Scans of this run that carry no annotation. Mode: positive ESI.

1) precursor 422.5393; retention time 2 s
112.992	21
131.002	56
149.013	100
167.022	46

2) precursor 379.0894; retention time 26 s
85.030	5
86.099	5
127.037	7
145.050	6
146.025	6
155.028	15
156.034	5
161.028	7
164.035	10
170.030	7
174.969	8
182.030	6
186.970	10
191.041	28
200.045	73
201.053	9
203.053	100
204.980	9
209.049	9
216.120	11
216.980	10
219.012	5
230.138	5
231.080	7
234.991	12
237.027	6
277.002	11
295.009	7

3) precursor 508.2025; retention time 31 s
103.055	2
120.081	76
121.085	9
131.051	4
143.111	1
145.052	1
149.060	7
166.053	2
166.087	100
167.090	12
168.092	1

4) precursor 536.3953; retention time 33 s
120.081	71
121.085	6
129.056	2
131.048	5
149.059	7
166.086	100
167.092	10
168.097	2
310.132	2

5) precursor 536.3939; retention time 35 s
120.082	78
121.085	13
149.061	5
159.079	4
166.038	4
166.086	100
167.090	11
281.030	5
315.106	7

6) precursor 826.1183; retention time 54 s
188.071	25
189.074	3
203.054	4
205.098	16
206.101	2
622.029	100
623.033	15
624.037	2
644.014	1

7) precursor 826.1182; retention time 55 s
188.071	23
189.074	3
203.052	3
205.098	14
206.101	2
540.007	1
622.029	100
623.032	14
624.032	2
644.007	1

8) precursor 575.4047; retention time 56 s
144.084	2
146.059	8
159.093	3
188.072	100
189.075	14
205.098	38
206.102	8
207.110	2
393.299	11
394.301	3
572.046	2

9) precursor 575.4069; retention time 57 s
132.080	2
146.060	10
159.094	3
188.071	100
189.074	14
205.052	2
205.098	29
206.102	4
257.125	2
393.297	9
394.302	3

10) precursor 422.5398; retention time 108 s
107.052	20
112.991	15
129.021	18
131.002	58
149.014	100
167.025	50

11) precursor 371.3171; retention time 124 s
101.060	22
111.046	7
116.963	4
129.055	15
130.057	4
145.962	3
146.974	6
147.066	5
162.990	5
163.978	3
164.947	3
164.985	100
165.986	4
166.986	4
177.057	3
177.995	4
190.999	3
206.994	3
233.047	27
234.046	5
239.021	16
279.053	7

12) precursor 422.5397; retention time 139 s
98.978	17
131.002	55
149.014	100
167.025	52
365.193	18

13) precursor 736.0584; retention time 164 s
115.037	15
131.003	7
149.008	5
167.024	3
377.011	6
602.028	3
622.025	21
623.033	3
644.012	100
645.009	14
646.029	3

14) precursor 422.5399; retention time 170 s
98.975	22
112.992	29
131.001	57
149.017	100
151.012	22
164.987	21
167.024	24
247.936	21
375.231	23

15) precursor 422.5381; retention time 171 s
131.003	54
149.013	100
297.490	21
306.494	14
308.490	23
376.520	14

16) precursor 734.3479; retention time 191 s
115.038	11
126.057	6
131.005	4
138.056	27
139.058	4
144.065	6
149.012	9
167.023	8
168.066	7
186.077	6
195.112	6
204.085	8
290.177	6
301.141	5
377.016	9
399.235	10
414.198	6
432.251	4
444.721	5
498.261	6
542.297	7
560.323	6
561.290	7
622.028	28
644.012	100
645.018	11
703.364	14
704.367	7

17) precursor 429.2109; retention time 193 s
86.098	4
164.985	17
201.122	11
239.023	10
375.215	4
411.199	19
427.185	4
429.209	100

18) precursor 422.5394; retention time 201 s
98.975	16
112.990	13
131.001	43
136.076	16
149.013	100
150.028	16
167.024	33
194.115	20

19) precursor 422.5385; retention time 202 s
98.978	14
131.003	64
149.013	100
167.022	36

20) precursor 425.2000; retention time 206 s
131.003	36
149.012	100
156.075	25
164.983	18
167.021	33
172.063	14
188.075	18
200.237	15
214.085	34
331.164	23
375.156	28
423.222	15

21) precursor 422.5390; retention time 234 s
98.977	17
131.003	64
149.012	100
164.987	16
167.025	45
188.073	14
355.192	13

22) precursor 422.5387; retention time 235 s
58.962	14
129.022	14
131.001	61
149.015	100
150.027	23
159.077	14
164.984	15
167.024	32
234.990	14
365.186	17
393.972	15

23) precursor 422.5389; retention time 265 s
98.977	12
112.991	18
131.002	100
149.011	69
167.024	46
375.222	16
393.979	14
413.977	20
415.972	14

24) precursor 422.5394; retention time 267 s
116.983	14
129.023	14
131.002	64
134.998	15
143.096	15
149.014	100
150.020	15
164.982	21
167.022	46
202.110	15
284.037	18
351.971	15
373.979	15
393.973	22

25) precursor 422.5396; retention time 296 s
131.002	73
149.016	100
167.023	45
413.980	12

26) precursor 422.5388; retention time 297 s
98.971	15
131.002	73
149.014	100
166.990	13
167.022	67
184.989	16
247.928	18
285.080	13

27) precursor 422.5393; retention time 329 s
102.094	19
123.118	16
131.003	88
149.014	100
164.985	16
167.021	69
245.047	27
365.195	14

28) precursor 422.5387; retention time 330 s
100.994	21
131.001	100
149.013	100
150.027	31
167.024	78
276.990	18
289.943	24
331.949	23
375.226	25

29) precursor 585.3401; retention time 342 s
123.116	15
159.064	7
166.984	7
202.105	10
216.124	100
217.127	16
242.138	8
298.199	5
324.218	5
371.220	18
372.220	5
393.301	7
538.341	4
558.016	19
585.341	30

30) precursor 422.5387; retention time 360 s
100.992	17
131.002	73
132.008	22
133.066	16
149.013	100
150.024	14
167.023	47
331.959	15
373.977	12

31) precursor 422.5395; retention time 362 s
131.003	67
149.014	100
164.984	18
166.985	14
167.024	27

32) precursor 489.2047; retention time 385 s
131.002	13
149.014	25
154.934	3
164.981	2
167.023	15
172.941	3
185.035	2
190.952	2
210.956	2
228.969	27
229.972	2
230.968	2
246.980	100
247.982	5
248.979	6
250.973	3
264.991	13
323.120	2
341.130	6
359.143	5
397.157	46
398.160	12
399.161	3
415.168	63
416.170	13
417.168	5
433.183	7
487.318	3

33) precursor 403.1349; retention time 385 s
102.947	9
113.963	76
114.968	8
115.957	8
116.966	23
129.019	17
131.976	46
134.972	15
146.974	13
164.984	100
166.988	9
188.000	10
211.929	13
229.937	9
237.093	10
259.134	22
277.147	18
291.944	8
393.969	13

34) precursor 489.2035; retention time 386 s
131.002	17
149.012	26
162.990	2
164.982	2
167.023	19
172.945	3
190.955	3
210.960	3
228.969	35
230.968	3
246.980	100
247.983	6
248.975	7
264.989	21
323.122	2
341.132	6
359.142	4
397.158	51
398.160	7
399.152	4
407.123	3
415.087	3
415.168	66
416.166	13
417.168	7
433.178	8
438.178	2
487.324	6

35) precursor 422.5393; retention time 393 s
131.003	48
149.014	100
150.029	12
164.983	20
167.023	31
393.964	21
413.971	15

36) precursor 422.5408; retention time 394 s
98.976	17
131.002	81
149.014	100
164.984	16
167.023	44
182.951	15
247.931	17
289.941	15
331.956	14
375.224	13

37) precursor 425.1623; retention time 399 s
131.002	18
146.973	6
149.012	25
164.984	29
166.982	6
167.021	8
219.175	9
235.042	7
239.003	7
251.076	9
277.052	10
279.030	20
291.105	9
295.061	40
296.062	12
307.136	21
313.038	52
314.034	5
317.081	6
319.060	7
333.121	6
335.097	29
351.127	30
352.125	8
369.099	100
370.103	26
371.109	7
425.164	13

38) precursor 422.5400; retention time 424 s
112.991	25
131.002	83
149.012	100
164.986	34
167.024	25
375.207	16
413.976	17

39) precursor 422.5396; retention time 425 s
131.003	89
149.012	100
167.021	30
415.973	33

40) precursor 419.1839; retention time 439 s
130.998	11
146.982	8
149.023	39
167.025	10
321.144	15
331.264	6
375.223	6
419.183	100

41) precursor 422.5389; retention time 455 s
131.001	100
149.019	75
164.983	24
167.027	46

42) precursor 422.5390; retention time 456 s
131.001	100
149.014	91
164.982	39
167.023	42
413.981	20

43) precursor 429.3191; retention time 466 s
164.985	6
166.983	2
209.004	2
241.014	2
261.129	2
429.320	100

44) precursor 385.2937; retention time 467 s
101.060	5
111.046	5
129.056	7
164.984	8
324.329	9
385.293	100

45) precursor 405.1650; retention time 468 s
90.947	6
102.947	6
116.964	18
131.975	4
134.975	17
144.955	5
146.973	11
150.977	4
152.985	4
162.969	6
164.985	100
165.990	6
166.984	14
184.948	5
187.997	9
243.943	4
269.936	7
272.938	4
287.943	5
289.942	8
329.959	6
331.954	6
349.969	4
371.972	4
393.969	13
395.974	4
405.165	10

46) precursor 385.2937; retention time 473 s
129.054	2
131.004	2
164.987	4
385.293	100

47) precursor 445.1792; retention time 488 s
164.985	4
180.958	1
182.952	15
184.948	5
200.961	3
261.131	1
333.154	4
335.167	16
336.169	3
337.273	2
351.162	2
353.179	3
443.335	100

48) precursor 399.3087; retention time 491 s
111.118	4
133.971	12
164.986	11
175.015	32
231.082	13
315.983	4
318.133	7
375.971	4
399.309	100

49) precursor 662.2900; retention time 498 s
166.975	2
491.161	4
492.164	3
509.136	5
509.165	5
527.146	2
547.221	6
563.212	3
565.118	2
565.203	19
566.211	6
567.216	4
583.215	5
584.209	2
619.265	6
620.267	2
621.190	6
621.262	100
622.030	9
622.267	33
623.272	7
624.268	2
637.277	4
638.283	3
639.213	2
639.276	30
640.277	15
641.281	5

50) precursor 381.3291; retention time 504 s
111.040	4
116.965	4
127.033	6
129.047	20
131.025	4
131.050	4
133.969	4
145.043	15
164.982	5
200.245	4
347.287	5
363.325	10
364.323	4
365.299	7
381.330	100

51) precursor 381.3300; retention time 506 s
111.037	5
113.016	5
116.965	4
127.031	4
129.050	21
131.023	5
145.044	21
149.012	4
164.985	14
345.277	4
363.321	11
364.324	3
365.296	5
381.328	100

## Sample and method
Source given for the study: food metagenome
Acquired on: maXis
Extract: ethanol-water (9:1)
Material: beverage
Food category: beverage_nonalcoholic
Method: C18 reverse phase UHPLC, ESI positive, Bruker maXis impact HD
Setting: liquid
Study: GFOP - Food - Beverage - Data set 1
MassIVE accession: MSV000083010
